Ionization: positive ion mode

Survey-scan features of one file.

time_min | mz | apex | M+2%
0.09 | 335.802 | 6.5e0 | -
0.12 | 343.879 | 8.1e0 | -
0.14 | 379.838 | 1.8e1 | -
0.14 | 195.910 | 1.1e1 | -
0.14 | 391.283 | 6.1e0 | -
0.14 | 220.433 | 5.1e0 | -
0.15 | 117.934 | 1.7e1 | -
0.17 | 250.862 | 9.7e0 | -
0.17 | 332.861 | 4.1e0 | -
0.19 | 380.841 | 2.5e1 | -
0.19 | 378.841 | 1.3e1 | -
0.19 | 308.882 | 9.1e0 | -
0.19 | 461.723 | 8.1e0 | -
0.19 | 289.830 | 4.1e0 | -
0.22 | 101.010 | 9.3e0 | -
0.24 | 112.957 | 1.8e1 | -
0.26 | 281.053 | 2.3e1 | -
0.26 | 298.855 | 1.6e1 | -
0.26 | 100.010 | 1.1e1 | -
0.26 | 113.939 | 1.1e1 | -
0.26 | 400.762 | 9.1e0 | -
0.27 | 179.071 | 1.0e1 | -
0.29 | 578.694 | 5.1e0 | -
0.29 | 151.073 | 3.0e0 | -
0.31 | 153.954 | 7.8e0 | -
0.32 | 185.986 | 2.2e1 | -
0.32 | 149.955 | 1.0e1 | -
0.32 | 156.003 | 3.1e0 | -
0.34 | 302.845 | 1.3e1 | -
0.34 | 100.972 | 8.1e0 | -
0.34 | 439.751 | 6.1e0 | -
0.36 | 291.879 | 2.0e1 | -
0.36 | 272.877 | 8.1e0 | -
0.37 | 155.970 | 1.3e1 | -
0.39 | 243.879 | 1.2e1 | -
0.39 | 195.990 | 5.1e0 | -
0.39 | 420.764 | 5.1e0 | -
0.41 | 126.969 | 1.5e1 | -
0.41 | 488.720 | 1.0e1 | -
0.41 | 105.962 | 6.9e0 | -
0.41 | 278.896 | 5.1e0 | -
0.43 | 159.960 | 1.2e1 | -
0.43 | 379.835 | 1.1e1 | -
0.43 | 410.783 | 8.6e0 | -
0.44 | 383.833 | 1.5e1 | -
0.44 | 156.966 | 1.2e1 | -
0.44 | 635.639 | 6.1e0 | -
0.44 | 440.751 | 4.1e0 | -
0.46 | 100.959 | 1.8e1 | -
0.46 | 223.066 | 1.6e1 | -
0.46 | 557.699 | 5.1e0 | -
0.48 | 178.992 | 1.7e1 | -
0.48 | 449.763 | 8.4e0 | -
0.48 | 405.753 | 8.1e0 | -
0.49 | 236.940 | 1.5e1 | -
0.49 | 260.881 | 8.1e0 | -
0.49 | 499.703 | 6.1e0 | -
0.51 | 100.015 | 7.2e0 | -
0.51 | 286.847 | 7.1e0 | -
0.53 | 142.961 | 1.8e1 | -
0.53 | 100.973 | 1.0e1 | -
0.53 | 163.938 | 8.1e0 | -
0.53 | 376.831 | 7.1e0 | -
0.53 | 391.285 | 6.0e0 | -
0.53 | 104.950 | 5.1e0 | -
0.53 | 431.746 | 5.1e0 | -
0.54 | 138.971 | 2.1e1 | -
0.54 | 298.083 | 1.7e1 | -
0.54 | 155.975 | 8.1e0 | -
0.54 | 163.971 | 6.1e0 | -
0.56 | 103.962 | 1.8e1 | -
0.56 | 110.974 | 1.0e1 | -
0.56 | 221.083 | 9.1e0 | -
0.58 | 155.004 | 1.2e1 | -
0.58 | 158.008 | 8.1e0 | -
0.58 | 153.126 | 6.1e0 | -
0.58 | 547.638 | 5.1e0 | -
0.60 | 179.069 | 8.3e0 | -
0.60 | 245.886 | 6.1e0 | -
0.61 | 110.977 | 1.8e1 | -
0.61 | 250.867 | 1.6e1 | -
0.61 | 116.951 | 1.2e1 | -
0.61 | 113.940 | 1.0e1 | -
0.61 | 195.910 | 9.9e0 | -
0.61 | 282.046 | 9.1e0 | -
0.61 | 109.966 | 7.1e0 | -
0.61 | 452.752 | 5.1e0 | -
0.63 | 382.837 | 1.9e1 | -
0.63 | 117.935 | 1.4e1 | -
0.63 | 252.856 | 9.1e0 | -
0.66 | 133.976 | 1.0e1 | -
0.66 | 118.963 | 4.1e0 | -
0.70 | 129.139 | 2.4e1 | -
0.70 | 112.111 | 1.6e1 | -
0.97 | 143.033 | 2.2e1 | -
0.97 | 163.059 | 2.1e1 | -
1.00 | 593.937 | 2.1e1 | -
1.04 | 160.949 | 2.0e1 | -
1.04 | 343.970 | 1.6e1 | -
1.04 | 193.927 | 1.4e1 | -
1.05 | 288.925 | 1.8e1 | -
1.05 | 146.959 | 1.2e1 | -
1.07 | 176.115 | 1.1e1 | -
1.07 | 116.953 | 9.8e0 | -
1.07 | 376.838 | 9.1e0 | -
1.12 | 380.840 | 1.7e1 | -
1.14 | 298.088 | 1.5e1 | -
1.14 | 264.961 | 1.3e1 | -
1.14 | 213.977 | 1.3e1 | -
1.14 | 103.962 | 1.3e1 | -
1.16 | 238.944 | 2.3e1 | -
1.16 | 110.976 | 7.1e0 | -
1.17 | 262.965 | 1.1e1 | -
1.19 | 476.005 | 1.8e1 | -
1.19 | 227.982 | 1.6e1 | -
1.21 | 497.966 | 1.8e1 | -
1.21 | 140.949 | 1.6e1 | -
1.21 | 108.961 | 1.3e1 | -
1.21 | 313.906 | 1.0e1 | -
1.21 | 299.075 | 9.1e0 | -
1.22 | 187.976 | 1.6e1 | -
1.22 | 100.953 | 9.7e0 | -
1.24 | 201.965 | 2.1e1 | -
1.24 | 185.980 | 1.9e1 | -
1.24 | 102.965 | 1.1e1 | -
1.26 | 128.955 | 2.3e1 | -
1.26 | 103.959 | 1.4e1 | -
1.26 | 343.817 | 8.1e0 | -
1.28 | 223.063 | 1.6e1 | -
1.28 | 127.971 | 1.2e1 | -
1.29 | 147.952 | 2.4e1 | -
1.29 | 182.965 | 2.2e1 | -
1.31 | 138.965 | 1.4e1 | -
1.31 | 102.969 | 8.0e0 | -
1.34 | 341.004 | 1.9e1 | -
1.34 | 383.836 | 1.6e1 | -
1.34 | 224.067 | 1.1e1 | -
1.34 | 124.955 | 6.1e0 | -
1.36 | 178.032 | 2.0e1 | -
1.36 | 133.059 | 5.1e0 | -
1.38 | 382.840 | 1.6e1 | -
1.38 | 149.936 | 9.1e0 | -
1.38 | 127.037 | 5.1e0 | -
1.39 | 117.934 | 9.4e0 | -
1.39 | 155.003 | 9.1e0 | -
1.43 | 144.964 | 1.8e1 | -
1.43 | 221.084 | 1.6e1 | -
1.43 | 113.943 | 9.1e0 | -
1.43 | 163.964 | 8.1e0 | -
1.46 | 182.966 | 2.4e1 | -
1.46 | 161.969 | 2.0e1 | -
1.48 | 146.953 | 1.6e1 | -
1.50 | 156.968 | 7.1e0 | -
1.51 | 147.073 | 2.1e1 | -
1.51 | 487.966 | 1.4e1 | -
1.53 | 114.037 | 2.1e1 | -
1.53 | 148.060 | 1.8e1 | -
1.55 | 466.965 | 2.3e1 | -
1.55 | 453.019 | 1.8e1 | -
1.55 | 127.041 | 1.6e1 | -
1.55 | 1053.880 | 1.5e1 | -
1.55 | 133.973 | 1.0e1 | -
1.56 | 138.976 | 1.8e1 | -
1.58 | 380.838 | 1.8e1 | -
1.58 | 384.845 | 1.5e1 | -
1.60 | 137.963 | 2.2e1 | -
1.60 | 195.922 | 2.0e1 | -
1.62 | 128.955 | 2.2e1 | -
1.62 | 112.957 | 1.4e1 | -
1.62 | 299.861 | 5.1e0 | -
1.63 | 197.925 | 1.5e1 | -
1.63 | 341.816 | 9.1e0 | -
1.63 | 302.854 | 9.1e0 | -
1.65 | 257.985 | 1.5e1 | -
1.65 | 385.831 | 1.2e1 | -
1.65 | 445.753 | 8.1e0 | -
1.67 | 185.984 | 2.2e1 | -
1.67 | 146.957 | 2.0e1 | -
1.67 | 217.952 | 1.9e1 | -
1.67 | 158.000 | 1.0e1 | -
1.68 | 224.969 | 2.3e1 | -
1.68 | 108.962 | 1.2e1 | -
1.68 | 102.968 | 1.1e1 | -
1.68 | 298.081 | 1.0e1 | -
1.70 | 385.839 | 1.4e1 | -
1.72 | 187.983 | 1.7e1 | -
1.72 | 529.729 | 6.1e0 | -
1.72 | 493.786 | 5.9e0 | -
1.72 | 268.888 | 3.0e0 | -
1.73 | 386.842 | 1.3e1 | -
1.75 | 384.840 | 1.3e1 | -
1.77 | 100.962 | 1.6e1 | -
1.77 | 221.084 | 1.3e1 | -
1.79 | 223.063 | 2.5e1 | -
1.79 | 185.985 | 2.3e1 | -
1.79 | 103.962 | 1.6e1 | -
1.79 | 306.891 | 1.5e1 | -
1.79 | 155.002 | 1.0e1 | -
1.80 | 153.123 | 9.1e0 | -
1.82 | 113.939 | 1.0e1 | -
